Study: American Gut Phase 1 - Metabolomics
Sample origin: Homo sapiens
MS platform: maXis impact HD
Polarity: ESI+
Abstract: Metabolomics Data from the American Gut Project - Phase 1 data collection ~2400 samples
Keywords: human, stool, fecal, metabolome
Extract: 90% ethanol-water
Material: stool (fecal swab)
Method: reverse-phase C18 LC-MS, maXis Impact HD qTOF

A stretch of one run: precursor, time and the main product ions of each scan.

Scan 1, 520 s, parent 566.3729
{566.3738, 100}; {227.1991, 62}; {282.2806, 12}; {564.3929, 9}; {310.3139, 8}; {563.8956, 7}; {228.2037, 6}; {283.2719, 5}; {243.8428, 4}; {199.1678, 4}; {415.3500, 4}; {117.0891, 4}; {109.0987, 3}; {255.2296, 3}; {524.0325, 3}; {199.1857, 3}; {325.3338, 3}; {255.2118, 3}; {327.3329, 3}; {86.0560, 3}; {233.1752, 3}; {509.3902, 2}; {171.1364, 2}; {89.0579, 2}; {427.4539, 2}; {254.1516, 2}; {308.2977, 2}; {387.3169, 2}; {379.7509, 2}; {467.4215, 2}; {352.2328, 2}; {555.2169, 2}

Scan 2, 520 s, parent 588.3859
{588.3896, 100}; {227.1996, 33}; {175.1313, 15}; {117.0865, 14}; {586.4044, 12}; {173.1516, 11}; {585.9083, 10}; {228.2062, 8}; {89.0576, 8}; {95.0831, 7}; {101.0939, 7}; {86.0583, 7}; {291.2121, 6}; {133.0809, 6}; {121.0980, 6}; {283.2600, 6}; {115.1071, 6}; {144.1013, 6}; {87.0408, 5}; {172.1371, 5}; {207.1272, 5}; {97.0940, 4}; {334.2385, 4}; {166.1311, 4}; {233.1838, 4}; {164.1484, 4}; {464.8259, 3}; {547.3968, 3}; {203.1606, 3}; {255.2416, 3}; {339.3272, 3}; {489.2953, 3}; {231.1936, 3}; {582.9168, 3}

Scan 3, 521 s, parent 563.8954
{227.1994, 100}; {310.3087, 25}; {561.3237, 21}; {282.2815, 18}; {563.8942, 17}; {199.1674, 14}; {562.3270, 14}; {228.1976, 8}; {283.2541, 8}; {175.1294, 6}; {284.2672, 6}; {171.1401, 6}; {527.7827, 6}; {311.3138, 5}; {77.0557, 5}; {183.1693, 5}; {515.3199, 5}; {324.2531, 5}; {384.2691, 5}; {165.1628, 5}; {177.1017, 5}; {211.1714, 5}; {121.1010, 4}; {87.0416, 4}; {117.0882, 4}; {507.3909, 4}; {556.3985, 4}; {562.3651, 4}

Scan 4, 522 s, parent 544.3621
{544.3594, 100}; {227.2000, 93}; {228.2019, 17}; {183.1762, 15}; {199.1696, 13}; {542.3863, 12}; {283.2677, 10}; {387.3117, 10}; {89.0545, 9}; {447.9974, 9}; {117.0826, 7}; {541.4069, 7}; {95.0869, 6}; {204.1291, 6}; {450.2686, 6}; {199.1346, 6}; {325.3071, 6}; {273.1725, 5}; {329.1914, 5}; {255.2345, 5}; {133.0822, 5}; {175.0889, 5}; {81.0314, 5}; {157.1066, 5}; {115.0772, 5}; {162.9097, 5}; {359.2763, 5}; {512.0887, 5}; {373.2068, 4}; {145.0985, 4}; {339.3263, 4}; {353.2314, 4}; {541.8788, 4}; {541.3620, 4}

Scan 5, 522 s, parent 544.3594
{544.3611, 100}; {227.1981, 26}; {228.2055, 14}; {541.4053, 8}; {95.0840, 7}; {284.2979, 6}; {542.3651, 6}; {312.2993, 6}; {87.0430, 6}; {142.0998, 4}; {541.5377, 4}; {498.4505, 4}; {229.1276, 4}; {303.2124, 4}; {311.3071, 4}; {326.8011, 4}; {165.1604, 3}; {283.2714, 3}; {255.2308, 3}; {359.2841, 3}; {494.0067, 3}; {542.5695, 3}; {81.0275, 3}; {141.9529, 3}; {524.4636, 3}; {541.3547, 3}; {511.4677, 2}; {303.0304, 2}; {363.1651, 2}; {503.1376, 2}

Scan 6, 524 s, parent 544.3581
{544.3604, 100}; {227.1981, 22}; {87.0378, 6}; {541.4462, 6}; {228.2018, 6}; {542.3908, 6}; {188.9873, 5}; {199.1723, 5}; {186.1261, 4}; {117.0884, 4}; {133.0878, 4}; {541.4970, 4}; {101.0588, 3}; {371.2398, 3}; {541.3670, 3}; {171.1385, 3}; {261.1792, 3}; {81.0317, 3}; {164.1056, 3}; {297.2710, 3}; {395.3635, 3}; {399.2789, 3}; {488.4496, 3}; {311.3026, 3}; {540.7729, 3}; {233.1721, 3}; {255.2231, 3}; {177.1344, 3}; {241.1379, 3}; {261.2081, 3}; {337.2387, 3}; {541.8758, 3}

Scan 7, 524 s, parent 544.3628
{544.3621, 100}; {227.1995, 14}; {283.2573, 14}; {117.0849, 13}; {428.7504, 12}; {233.1758, 12}; {315.2675, 10}; {175.1434, 9}; {213.1213, 8}; {528.4911, 8}; {349.1884, 8}; {541.4048, 8}; {541.6874, 8}; {542.4829, 8}; {123.1164, 7}; {522.5074, 7}; {99.1154, 7}; {120.0886, 7}; {351.2204, 7}; {87.0473, 7}; {186.1233, 7}; {137.1047, 7}; {171.1347, 7}; {409.2762, 7}; {149.0609, 6}; {295.1713, 6}; {377.3448, 6}; {487.3440, 6}; {505.3271, 6}; {221.1308, 6}; {311.2784, 5}; {533.3778, 5}

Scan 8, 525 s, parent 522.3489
{522.3456, 100}; {227.1968, 44}; {152.9494, 14}; {509.8730, 13}; {177.1062, 10}; {255.2442, 10}; {188.9107, 9}; {520.5834, 9}; {435.1910, 8}; {461.3694, 8}; {516.2178, 8}; {519.8303, 8}; {228.1803, 8}; {157.1207, 8}; {206.1399, 8}; {98.9827, 7}; {246.1108, 7}; {429.3826, 7}; {493.8409, 7}; {81.0676, 7}; {240.2141, 7}; {309.2539, 7}; {505.4552, 7}; {101.0531, 6}; {520.4890, 5}

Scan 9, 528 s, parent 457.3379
{457.3440, 100}; {263.2125, 10}; {307.8316, 10}; {120.9649, 8}; {202.1664, 8}; {155.0052, 7}; {227.1982, 6}; {455.4233, 6}; {442.3045, 6}; {438.3666, 5}; {418.0060, 5}; {315.2740, 5}; {277.2394, 4}; {385.8605, 4}; {455.3784, 4}

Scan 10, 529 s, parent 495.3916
{98.9820, 100}; {435.3590, 16}; {267.1731, 13}; {116.9960, 10}; {457.3426, 10}; {436.3655, 5}; {285.1833, 4}; {295.7421, 4}; {238.1447, 4}; {156.9907, 4}; {225.1333, 4}; {227.1955, 4}; {100.1157, 3}; {267.2789, 3}; {435.4226, 3}; {493.5732, 3}; {342.1110, 3}; {257.1417, 3}; {381.1691, 3}; {477.4582, 3}; {476.3994, 3}; {493.2101, 3}; {112.1217, 3}; {199.1725, 2}; {453.3000, 2}; {492.5162, 2}; {436.2689, 2}; {479.8265, 2}; {416.2224, 2}; {487.8584, 2}; {201.0184, 2}; {375.2077, 2}; {200.9884, 2}; {475.4055, 2}

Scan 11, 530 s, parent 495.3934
{98.9819, 100}; {435.3579, 19}; {267.1717, 16}; {87.0427, 7}; {457.3314, 6}; {113.1355, 5}; {493.5540, 5}; {115.0739, 4}; {116.9942, 4}; {437.3376, 4}; {493.3961, 4}; {135.0764, 4}; {99.1144, 3}; {268.1740, 3}; {465.3777, 3}; {100.9871, 3}; {436.3605, 3}; {228.1748, 3}; {435.4653, 3}; {377.3768, 2}; {167.1773, 2}; {170.1955, 2}; {225.2148, 2}; {453.3140, 2}; {492.4611, 2}; {255.2318, 2}; {457.3806, 2}; {211.1501, 2}; {492.4011, 2}; {475.4143, 2}; {285.1823, 2}

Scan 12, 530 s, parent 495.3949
{98.9826, 100}; {435.3595, 23}; {436.3600, 12}; {267.1683, 12}; {457.3443, 8}; {353.1761, 3}; {268.1910, 3}; {223.1127, 3}; {87.0461, 3}; {224.2021, 3}; {140.0155, 3}; {435.4383, 3}; {99.1151, 2}; {492.5054, 2}; {492.2905, 2}; {203.1246, 2}; {237.1096, 2}; {239.2452, 2}; {284.2684, 2}; {340.2907, 2}; {437.3451, 2}; {127.1413, 2}; {285.2647, 2}; {373.2697, 2}; {143.0822, 2}; {177.1117, 2}; {251.1278, 2}; {435.2979, 2}; {376.9296, 2}; {486.5014, 2}; {454.4193, 1}; {493.5560, 1}

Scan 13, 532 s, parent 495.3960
{98.9821, 100}; {267.1711, 22}; {435.3592, 21}; {116.9927, 17}; {457.3361, 8}; {493.5553, 6}; {436.3605, 5}; {493.2132, 4}; {169.1917, 3}; {267.1208, 3}; {170.9964, 3}; {153.1567, 3}; {313.3095, 3}; {214.0778, 3}; {469.6998, 3}; {327.2093, 3}; {478.3730, 3}; {100.9888, 3}; {155.0032, 3}; {437.3416, 3}; {99.0815, 2}; {377.3640, 2}; {171.1331, 2}; {321.2659, 2}; {411.2377, 2}; {435.3186, 2}; {87.0419, 2}; {284.1730, 2}; {289.1546, 2}; {267.2823, 2}; {173.0737, 2}; {283.2545, 2}; {229.0437, 1}

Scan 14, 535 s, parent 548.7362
{175.1330, 100}; {117.0891, 43}; {87.0415, 28}; {108.0854, 28}; {233.1714, 23}; {115.0713, 20}; {311.2910, 16}; {264.2847, 13}; {295.2800, 12}; {479.4346, 11}; {530.4796, 11}; {179.1126, 11}; {157.1192, 10}; {166.1320, 10}; {283.2723, 10}; {296.3320, 9}; {265.1725, 9}; {98.9805, 9}; {529.4597, 8}; {241.2076, 7}; {296.2988, 7}; {195.1374, 7}; {199.9056, 7}; {407.3031, 7}; {146.1075, 7}; {261.1287, 7}; {205.0895, 7}; {368.2812, 7}; {85.0992, 6}; {309.2275, 6}; {530.4186, 6}; {545.4475, 6}; {508.5136, 6}; {546.3354, 6}; {190.8983, 6}; {465.3538, 6}

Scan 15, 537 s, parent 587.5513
{587.5531, 100}; {87.0428, 39}; {585.4578, 35}; {584.4236, 21}; {189.1351, 14}; {530.5004, 13}; {185.1163, 12}; {166.1273, 12}; {146.0638, 10}; {335.6747, 10}; {175.1293, 10}; {241.2197, 10}; {178.1084, 9}; {266.2608, 9}; {137.0009, 9}; {465.3437, 9}; {584.3807, 9}; {154.0493, 8}; {293.2075, 8}; {319.1335, 8}; {435.3106, 8}; {227.2018, 7}; {233.1761, 7}; {171.1359, 7}; {205.0619, 7}; {366.2603, 7}; {527.2601, 7}; {557.2555, 6}; {135.0999, 6}; {168.0624, 6}; {558.0032, 6}; {86.0594, 6}

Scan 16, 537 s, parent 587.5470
{587.5521, 100}; {87.0424, 18}; {117.0895, 18}; {175.1324, 17}; {311.2934, 14}; {585.4704, 11}; {177.1185, 10}; {283.2598, 10}; {241.7563, 10}; {205.9782, 9}; {584.0306, 8}; {152.1172, 8}; {353.2105, 8}; {584.4094, 8}; {408.3117, 8}; {123.0781, 7}; {227.1991, 7}; {407.3070, 7}; {150.1018, 7}; {200.1321, 7}; {213.1778, 7}; {187.1374, 6}; {89.0569, 6}; {273.1804, 6}; {348.2537, 6}; {584.4762, 6}; {584.9094, 6}; {167.1801, 6}; {256.2395, 6}; {319.2025, 6}; {262.2482, 5}; {300.1816, 5}; {543.3549, 5}; {558.0159, 5}; {579.6935, 5}; {86.1045, 5}

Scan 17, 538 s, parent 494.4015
{98.9823, 100}; {267.1693, 28}; {435.3654, 26}; {436.3598, 12}; {116.9929, 10}; {255.2289, 7}; {491.2366, 4}; {457.3434, 4}; {359.2527, 3}; {268.1745, 3}; {435.3038, 3}; {133.0838, 3}; {138.1356, 3}; {453.3278, 3}; {140.9901, 3}; {187.0332, 3}; {346.7663, 3}; {492.3882, 3}; {95.0831, 3}; {175.1458, 3}; {379.3625, 2}; {239.1094, 2}; {286.7991, 2}; {437.3777, 2}; {494.3970, 2}; {308.1991, 2}; {491.5173, 2}; {283.1713, 2}; {436.3204, 2}; {492.3087, 2}; {492.4673, 2}; {415.1878, 2}; {228.2001, 2}; {399.2047, 2}

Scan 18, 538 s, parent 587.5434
{587.5472, 100}; {227.2018, 14}; {117.0871, 13}; {584.4534, 13}; {585.4006, 11}; {305.2465, 11}; {171.1082, 10}; {389.1236, 10}; {310.3197, 10}; {89.0506, 9}; {176.1362, 8}; {214.1014, 8}; {99.0744, 8}; {265.1682, 7}; {585.4672, 7}; {87.0345, 7}; {549.3649, 7}; {573.5169, 6}; {158.0649, 6}; {475.1805, 6}; {348.2480, 6}; {417.2879, 6}; {485.3171, 6}; {569.5221, 6}; {193.9014, 6}; {440.3826, 6}; {565.3882, 5}; {573.4582, 5}; {366.2658, 5}; {548.5196, 5}; {257.2374, 5}; {569.5704, 5}; {585.3042, 5}

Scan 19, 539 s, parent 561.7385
{310.3115, 100}; {282.2778, 90}; {327.3400, 19}; {281.2945, 19}; {559.3820, 15}; {299.3053, 13}; {124.0866, 11}; {309.3240, 11}; {559.4891, 9}; {311.3110, 9}; {283.2759, 5}; {227.2015, 4}; {547.5580, 3}; {98.9823, 3}; {117.0868, 3}; {131.0813, 3}; {125.0864, 3}; {85.0967, 2}; {184.1225, 2}; {513.3679, 2}; {159.1139, 2}; {309.2887, 2}; {436.3270, 2}; {389.2523, 2}; {108.0845, 2}; {175.1314, 2}; {138.1249, 2}; {185.1491, 2}; {302.2013, 2}; {126.0876, 2}; {157.1071, 2}; {244.1669, 2}; {252.2637, 2}; {280.2339, 2}; {178.0932, 2}; {190.9003, 2}

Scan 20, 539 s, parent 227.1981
{227.2024, 100}; {227.1365, 10}; {226.1441, 10}; {226.1236, 9}; {226.1881, 5}

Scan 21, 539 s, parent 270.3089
{95.0834, 100}; {100.1190, 83}; {227.1893, 54}

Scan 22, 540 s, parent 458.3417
{456.3762, 100}; {456.3395, 97}; {142.8658, 78}; {225.0686, 75}; {328.2627, 69}; {289.1544, 64}; {455.3698, 61}; {353.7659, 56}; {413.2460, 56}; {349.7066, 50}; {280.3019, 44}; {353.3252, 44}

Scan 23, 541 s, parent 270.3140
{270.3119, 100}; {145.0630, 6}; {111.0806, 6}; {139.1451, 4}; {81.0681, 4}; {85.1012, 3}; {227.2583, 3}; {211.0946, 2}

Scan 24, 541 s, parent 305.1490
{80.0455, 100}; {303.0158, 91}

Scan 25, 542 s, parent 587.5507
{587.5542, 100}; {117.0900, 36}; {115.0755, 21}; {566.5490, 21}; {585.4333, 16}; {204.1506, 14}; {584.5662, 14}; {227.1994, 13}; {548.5393, 13}; {516.8240, 11}; {190.1714, 11}; {137.1055, 10}; {175.1256, 10}; {272.1992, 10}; {283.2683, 10}; {344.9126, 10}; {550.4095, 10}; {101.0565, 10}; {193.0827, 10}; {532.4517, 10}; {564.5788, 10}; {161.1301, 9}; {259.1831, 9}; {284.2953, 9}; {255.2291, 9}; {307.1100, 9}; {583.3143, 9}; {133.0853, 9}; {241.1807, 9}; {279.1949, 8}; {276.0713, 8}; {87.0388, 8}; {191.1779, 8}; {251.0511, 8}; {119.0983, 7}; {123.1136, 7}

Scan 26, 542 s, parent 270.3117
{95.0833, 100}; {102.0872, 86}; {85.0986, 82}; {183.1302, 75}; {230.2511, 75}

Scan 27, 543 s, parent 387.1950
{341.1900, 100}; {283.1523, 67}; {225.0424, 65}; {385.1695, 51}; {203.1410, 49}; {364.8713, 49}; {368.3825, 39}; {249.1129, 35}; {245.0603, 31}; {342.1927, 31}

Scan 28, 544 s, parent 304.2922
{80.0489, 100}; {218.8015, 45}; {129.0674, 36}; {205.1735, 26}

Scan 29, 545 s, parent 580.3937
{580.3876, 100}; {227.2022, 32}; {255.2284, 31}; {273.1899, 18}; {577.4081, 16}; {310.3050, 15}; {133.0854, 15}; {175.1304, 14}; {282.2802, 13}; {117.0883, 12}; {297.2871, 10}; {257.2237, 9}; {199.1319, 9}; {266.2896, 8}; {267.1707, 8}; {510.1233, 8}; {291.2207, 8}; {235.0760, 8}; {115.1119, 8}; {228.2067, 8}; {283.2887, 8}; {297.2616, 8}; {419.4461, 8}; {575.3169, 8}; {578.4160, 8}; {185.1155, 7}; {272.7143, 7}; {577.3570, 7}; {577.5764, 7}; {124.9981, 7}; {159.1245, 7}; {530.3506, 7}; {577.8922, 7}; {235.1756, 7}; {280.2617, 7}; {505.5003, 7}

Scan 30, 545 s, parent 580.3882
{580.3870, 100}; {215.1451, 18}; {244.1633, 16}; {283.2766, 12}; {227.2009, 11}; {175.1360, 11}; {245.1650, 11}; {324.2885, 10}; {325.2878, 10}; {81.0272, 9}; {186.1179, 9}; {577.9106, 9}; {247.8182, 9}; {564.5315, 8}; {131.0646, 8}; {577.3954, 7}; {173.1503, 7}; {538.1661, 7}; {578.4002, 7}; {207.1832, 7}; {577.3113, 7}; {414.9704, 7}; {87.0406, 7}; {473.5560, 7}; {298.3130, 6}; {82.0319, 6}; {157.1168, 6}; {299.3179, 6}; {325.3174, 6}; {416.8217, 6}; {574.8994, 6}; {187.0658, 6}; {271.0021, 6}; {294.2540, 6}; {562.5470, 6}; {221.0960, 6}

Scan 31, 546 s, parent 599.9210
{255.2286, 100}; {227.1983, 73}; {599.9268, 69}; {166.0950, 21}; {312.2912, 17}; {214.8899, 17}; {85.0970, 15}; {337.2391, 15}; {87.0466, 14}; {157.1206, 13}; {135.0999, 13}; {255.1772, 13}; {355.0619, 13}; {175.1336, 13}; {233.1736, 13}; {595.9066, 13}; {183.1673, 12}; {598.3359, 12}; {125.1346, 11}; {184.9314, 11}; {359.2760, 11}; {251.1813, 11}; {298.2674, 11}; {554.2825, 11}; {81.0299, 10}; {101.0572, 10}; {167.0810, 10}; {203.1172, 10}; {263.1700, 10}; {596.3933, 10}; {596.9166, 10}; {105.0667, 10}; {428.3164, 10}; {473.3291, 10}

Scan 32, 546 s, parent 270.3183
{270.3156, 100}; {208.1721, 3}

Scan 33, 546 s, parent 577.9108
{117.0883, 100}; {227.2011, 71}; {575.3732, 66}; {175.1308, 43}; {255.2316, 38}; {81.0301, 33}; {215.1433, 31}; {256.2409, 26}; {99.0778, 23}; {505.3353, 23}; {575.5471, 22}; {283.2744, 19}; {291.2255, 18}; {158.1192, 16}; {341.3235, 16}; {576.4026, 16}; {557.4587, 16}; {575.4470, 15}; {233.1586, 15}; {389.2678, 15}; {201.1286, 14}; {244.1647, 14}; {391.3459, 14}; {331.7340, 14}; {559.4626, 14}; {86.0579, 14}; {563.5150, 14}; {165.0895, 13}; {310.3053, 13}

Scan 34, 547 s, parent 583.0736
{580.3893, 100}; {580.8910, 95}; {581.3920, 43}; {186.1216, 19}; {81.0294, 15}; {580.2691, 12}; {581.2753, 8}; {255.2341, 8}; {89.0560, 7}; {117.0878, 7}; {227.1984, 7}; {297.2611, 7}; {273.1840, 6}; {342.2205, 6}; {579.5588, 6}; {175.1323, 6}; {280.2872, 6}; {298.3242, 6}; {394.9981, 6}; {283.2831, 5}; {380.2586, 5}; {402.4236, 5}; {178.0564, 5}; {215.1228, 5}; {487.3169, 5}; {538.5000, 5}; {101.0563, 5}; {215.1419, 5}; {233.1701, 5}; {312.1385, 5}; {178.0898, 5}; {331.9315, 5}

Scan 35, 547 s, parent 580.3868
{580.3839, 100}; {117.0885, 20}; {255.2312, 19}; {175.1319, 14}; {215.1433, 14}; {227.1990, 14}; {247.8272, 10}; {282.2817, 7}; {273.1815, 7}; {577.3660, 7}; {256.2333, 6}; {578.4055, 6}; {544.3644, 6}; {233.1579, 6}; {413.0820, 5}; {324.2819, 5}; {332.2132, 5}; {303.2379, 5}; {543.4518, 5}; {310.3063, 4}; {400.2664, 4}; {135.0989, 4}; {280.2775, 4}; {186.1226, 4}; {244.1618, 4}; {266.1008, 4}; {358.1638, 4}; {267.1732, 4}; {294.2077, 4}; {435.3541, 4}; {155.1438, 4}; {509.3115, 4}; {577.4042, 4}

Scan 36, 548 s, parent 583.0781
{580.8912, 100}; {580.3864, 91}; {581.3893, 58}; {81.0307, 13}; {564.5668, 12}; {580.3069, 11}; {117.0850, 10}; {285.9498, 10}; {580.2410, 10}; {186.1188, 9}; {215.1424, 9}; {313.2039, 9}; {283.2562, 9}; {581.2725, 9}; {328.3120, 8}; {311.3158, 7}; {295.2770, 7}; {133.0873, 6}; {250.2488, 6}; {310.3035, 6}; {565.5741, 6}; {209.2275, 6}; {279.2783, 6}; {580.7476, 6}; {101.0944, 6}; {581.5312, 6}; {234.1781, 6}; {286.2897, 6}; {380.2443, 6}; {389.2658, 5}; {320.2503, 5}

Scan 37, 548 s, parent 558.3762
{558.3774, 100}; {124.0849, 71}; {255.2331, 43}; {556.3779, 38}; {87.0407, 24}; {190.9038, 22}; {521.5518, 16}; {458.2928, 15}; {162.1222, 13}; {227.2017, 13}; {359.8586, 12}; {353.0631, 12}; {256.2332, 11}; {515.3163, 11}; {130.1599, 11}; {315.2249, 10}; {117.0928, 10}; {538.4061, 10}; {163.0723, 9}; {503.2788, 9}; {555.3569, 9}; {81.0728, 9}; {226.9073, 9}; {265.2849, 9}; {280.2621, 9}; {429.3880, 9}; {283.2586, 8}; {555.4266, 8}; {311.2839, 7}; {375.1866, 7}; {378.1209, 7}; {539.4144, 7}; {219.0082, 7}; {269.2655, 7}; {281.2393, 7}; {99.0823, 7}

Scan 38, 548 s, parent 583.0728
{580.8884, 100}; {580.3939, 66}; {581.3958, 30}; {117.0899, 29}; {175.1321, 27}; {215.1430, 21}; {282.2768, 18}; {264.2803, 14}; {467.8138, 13}; {580.5435, 13}; {198.9020, 12}; {297.2592, 12}; {310.3083, 12}; {269.2792, 10}; {186.0950, 10}; {186.1192, 10}; {505.3454, 10}; {581.2590, 10}; {280.3045, 9}; {312.3316, 9}; {345.2355, 9}; {365.2497, 9}; {581.5256, 9}; {298.3076, 9}; {580.2828, 8}; {265.1354, 8}; {524.3478, 8}; {558.0245, 8}; {581.3225, 8}; {128.0693, 8}; {248.1645, 7}; {292.2057, 7}; {108.0871, 7}; {255.2319, 7}; {525.3420, 7}

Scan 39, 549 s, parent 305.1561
{305.1546, 100}; {276.1451, 35}; {80.0513, 20}; {267.1472, 15}; {303.1526, 14}; {165.1468, 14}; {245.0935, 11}; {285.2193, 9}

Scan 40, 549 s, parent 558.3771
{558.3736, 100}; {124.0854, 52}; {227.1967, 19}; {255.2288, 19}; {87.0388, 17}; {555.4319, 16}; {435.3669, 12}; {556.3557, 8}; {551.0820, 7}; {145.0842, 7}; {82.0622, 6}; {515.3202, 6}; {393.2115, 6}; {125.0856, 6}; {132.1753, 6}; {89.0578, 5}; {556.5247, 5}; {233.1842, 5}; {261.1590, 5}; {542.4880, 5}; {239.1469, 5}; {146.9118, 5}; {312.3044, 5}; {206.1354, 4}; {544.4265, 4}; {175.1341, 4}; {538.5245, 4}; {555.9032, 4}; {555.3188, 4}; {124.0558, 4}; {211.9583, 4}; {223.0528, 4}; {248.2052, 4}; {428.3511, 4}; {457.2779, 4}; {537.5143, 4}
